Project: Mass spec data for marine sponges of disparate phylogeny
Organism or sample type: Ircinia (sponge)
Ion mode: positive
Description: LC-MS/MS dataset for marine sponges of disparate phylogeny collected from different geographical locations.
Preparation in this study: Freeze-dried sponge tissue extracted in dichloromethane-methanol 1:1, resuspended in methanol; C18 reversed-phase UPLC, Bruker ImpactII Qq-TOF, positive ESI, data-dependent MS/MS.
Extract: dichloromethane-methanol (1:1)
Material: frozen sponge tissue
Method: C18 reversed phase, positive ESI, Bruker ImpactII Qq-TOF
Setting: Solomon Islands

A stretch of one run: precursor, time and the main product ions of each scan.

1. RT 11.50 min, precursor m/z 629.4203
139.0385;172 / 177.0545;44 / 177.1634;53 / 179.0697;253 / 205.0858;105 / 301.2157;1000 / 302.2194;210 / 329.2106;970 /
330.2139;214

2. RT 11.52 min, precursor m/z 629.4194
137.1321;44 / 139.0382;162 / 177.0538;44 / 177.1629;59 / 179.0697;237 / 205.0850;113 / 301.2153;990 / 302.2191;212 /
329.2102;1000 / 330.2137;215

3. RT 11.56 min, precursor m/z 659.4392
137.1322;59 / 139.0381;164 / 169.0486;48 / 177.1626;41 / 179.0695;216 / 191.1783;44 / 205.0846;101 / 301.2155;458 /
302.2187;95 / 329.2103;1000 / 330.2137;220 / 357.2029;357 / 358.2068;69 / 359.2209;221 / 360.2242;65 / 627.4148;99 /
628.4194;59 / 659.4406;799

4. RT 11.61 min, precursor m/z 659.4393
137.1328;49 / 139.0384;155 / 169.0489;52 / 177.1631;57 / 179.0697;285 / 205.0854;122 / 301.2160;396 / 302.2191;91 /
329.2112;1000 / 330.2139;251 / 357.2032;186 / 359.2221;235 / 360.2241;59 / 627.4149;106 / 628.4193;48 / 659.4418;752

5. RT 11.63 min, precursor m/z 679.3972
179.0695;45 / 190.0231;61 / 301.2159;44 / 329.2108;112 / 330.2141;44 / 351.1931;1000 / 352.1965;207 / 381.2035;570 /
382.2071;91

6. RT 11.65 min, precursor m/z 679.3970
179.0699;49 / 190.0233;53 / 301.2162;48 / 329.2114;123 / 330.2136;44 / 351.1932;1000 / 352.1966;191 / 381.2037;526 /
382.2068;95

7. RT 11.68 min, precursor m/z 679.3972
190.0234;46 / 301.2155;57 / 329.2110;119 / 330.2149;42 / 351.1932;1000 / 352.1964;222 / 381.2039;567 / 382.2079;103

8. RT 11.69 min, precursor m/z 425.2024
99.0440;1000 / 100.0475;45 / 109.1011;40 / 248.1469;40 / 291.1895;135 / 327.1659;250 / 328.1701;42 / 329.1642;78 /
391.2122;81 / 425.2029;416

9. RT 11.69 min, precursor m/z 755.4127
220.0340;152 / 329.2121;84 / 367.1883;909 / 368.1919;200 / 381.2037;287 / 382.2070;72 / 385.1988;53 / 389.2301;44 /
395.2784;119 / 397.1968;130 / 401.2309;67 / 411.1795;62 / 411.2144;1000 / 412.2182;239 / 413.2215;55 / 427.2102;173 /
428.2103;44 / 429.2252;97 / 755.4142;245

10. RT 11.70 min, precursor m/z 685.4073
137.1322;79 / 139.0387;203 / 167.0331;68 / 169.0490;112 / 177.0545;53 / 177.1622;41 / 179.0700;247 / 191.1797;65 /
205.0854;107 / 293.2112;147 / 299.2000;45 / 301.2165;94 / 325.1765;78 / 327.1953;70 / 329.2109;901 / 330.2140;155 /
335.2220;85 / 351.1929;613 / 352.1969;157 / 352.2480;68 / 354.2050;41 / 357.2033;654 / 358.2067;131 / 359.2218;1000 /
360.2252;174 / 375.2145;54 / 381.2037;310 / 382.2072;220 / 384.2301;44 / 685.4079;61

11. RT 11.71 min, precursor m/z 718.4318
190.0237;74 / 191.0309;41 / 209.0800;41 / 329.2112;85 / 357.2037;50 / 359.2213;268 / 360.2251;50 / 381.2037;1000 /
382.2073;297 / 383.2112;41 / 389.2307;71 / 718.4318;115

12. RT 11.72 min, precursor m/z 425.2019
99.0438;1000 / 100.0473;69 / 248.1466;48 / 291.1886;133 / 327.1654;249 / 328.1683;54 / 329.1635;64 / 391.2116;43 /
425.2025;429

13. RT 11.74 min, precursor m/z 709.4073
329.2114;102 / 359.2213;41 / 367.1882;303 / 368.1916;62 / 381.2034;1000 / 382.2076;191

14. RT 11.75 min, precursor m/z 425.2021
99.0437;1000 / 100.0474;59 / 291.1885;133 / 327.1655;291 / 328.1692;52 / 329.1620;94 / 391.2104;53 / 425.2020;539

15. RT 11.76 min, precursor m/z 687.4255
137.1322;52 / 139.0386;100 / 169.0491;41 / 179.0698;139 / 205.0854;71 / 293.2112;41 / 299.2002;61 / 329.2107;563 /
330.2142;122 / 351.1929;121 / 357.2036;149 / 359.2209;1000 / 360.2247;237 / 381.2036;49

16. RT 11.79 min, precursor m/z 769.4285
220.0342;79 / 381.2037;1000 / 382.2073;219 / 411.2147;564 / 412.2178;125 / 769.4291;152

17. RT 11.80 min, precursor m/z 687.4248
137.1320;61 / 139.0387;135 / 169.0493;48 / 179.0702;163 / 205.0856;78 / 299.2013;63 / 329.2112;621 / 330.2145;139 /
351.1936;99 / 357.2039;117 / 359.2215;1000 / 360.2249;251

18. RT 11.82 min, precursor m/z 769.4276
220.0341;66 / 367.1877;42 / 381.2035;1000 / 382.2066;226 / 411.2137;546 / 412.2182;116 / 413.2260;46 / 769.4284;154

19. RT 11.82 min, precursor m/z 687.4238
137.1322;66 / 139.0385;115 / 169.0492;52 / 179.0699;172 / 191.1791;44 / 205.0857;64 / 299.2002;65 / 327.1943;47 /
329.2109;652 / 330.2142;139 / 351.1930;122 / 357.2035;119 / 359.2213;1000 / 360.2249;241

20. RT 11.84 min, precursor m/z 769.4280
190.0234;41 / 220.0337;81 / 367.1880;46 / 381.2031;1000 / 382.2071;231 / 411.2141;593 / 412.2171;138 / 769.4288;137

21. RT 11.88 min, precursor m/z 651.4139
179.0706;51 / 323.1986;243 / 324.2003;61 / 329.2104;164 / 351.1928;343 / 352.1963;85 / 651.4160;1000

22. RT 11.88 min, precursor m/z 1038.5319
329.2111;121 / 708.3315;54 / 710.3270;1000 / 711.3310;540 / 712.3358;147 / 713.3356;253 / 714.3381;67 / 1038.5305;98

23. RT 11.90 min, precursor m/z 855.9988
139.0387;76 / 179.0697;167 / 191.1785;104 / 205.0846;70 / 329.2104;1000 / 330.2141;258 / 359.2229;76 / 381.2025;173 /
499.3017;58 / 527.2908;845 / 527.7925;676 / 528.2941;260 / 528.7955;71 / 529.2913;49 / 691.3938;524 / 691.8941;475 /
692.3967;241 / 692.8969;80 / 725.3765;61 / 743.3839;66

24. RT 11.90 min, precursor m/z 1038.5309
329.2101;130 / 708.3304;68 / 710.3256;1000 / 711.3298;571 / 712.3325;150 / 713.3344;254 / 714.3371;67 / 1038.5295;106

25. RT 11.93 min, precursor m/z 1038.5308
329.2106;142 / 706.3322;41 / 708.3312;68 / 710.3265;1000 / 711.3306;578 / 712.3339;173 / 713.3348;250 / 714.3385;65 /
1038.5305;99

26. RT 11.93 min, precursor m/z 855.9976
139.0377;88 / 179.0699;161 / 191.1792;92 / 205.0844;50 / 329.2109;1000 / 330.2145;277 / 359.2204;56 / 381.2030;128 /
527.2925;757 / 527.7942;541 / 528.2946;278 / 528.7978;55 / 531.2544;80 / 691.3943;523 / 691.8959;518 / 692.3979;239 /
692.8981;73 / 725.3694;54 / 743.3843;62

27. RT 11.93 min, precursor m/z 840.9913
139.0381;86 / 179.0700;237 / 184.0725;61 / 205.0843;59 / 329.2113;1000 / 330.2145;264 / 359.2217;78 / 381.2035;161 /
411.2157;58 / 453.2246;81 / 482.2515;60 / 512.2866;541 / 512.7889;348 / 513.2897;148 / 513.7917;52 / 676.3890;535 /
676.8914;523 / 677.3923;273 / 677.8930;104 / 695.3626;96 / 713.3745;153 / 714.3750;56

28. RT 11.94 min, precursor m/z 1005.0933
179.0700;57 / 329.2110;520 / 330.2145;128 / 512.2866;1000 / 512.7881;686 / 513.2902;256 / 513.7918;68 / 676.3887;518 /
676.8903;530 / 677.3929;240 / 677.8945;79 / 695.3632;46 / 713.3730;73 / 840.4918;86 / 840.9932;99 / 841.4964;59

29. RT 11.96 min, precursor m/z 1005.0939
179.0703;52 / 329.2119;454 / 330.2152;111 / 512.2878;1000 / 512.7896;725 / 513.2913;275 / 513.7925;76 / 676.3904;513 /
676.8923;510 / 677.3937;245 / 677.8951;83 / 695.3637;45 / 713.3752;57 / 840.4944;79 / 840.9952;107 / 841.4979;69

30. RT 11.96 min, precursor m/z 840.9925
139.0386;109 / 179.0701;220 / 205.0865;51 / 329.2117;1000 / 330.2149;191 / 381.2036;90 / 482.2527;52 / 512.2885;467 /
512.7900;359 / 513.2924;112 / 676.3912;502 / 676.8931;507 / 677.3936;231 / 677.8938;110 / 695.3654;84 / 696.3691;55 /
713.3748;142 / 714.3776;75
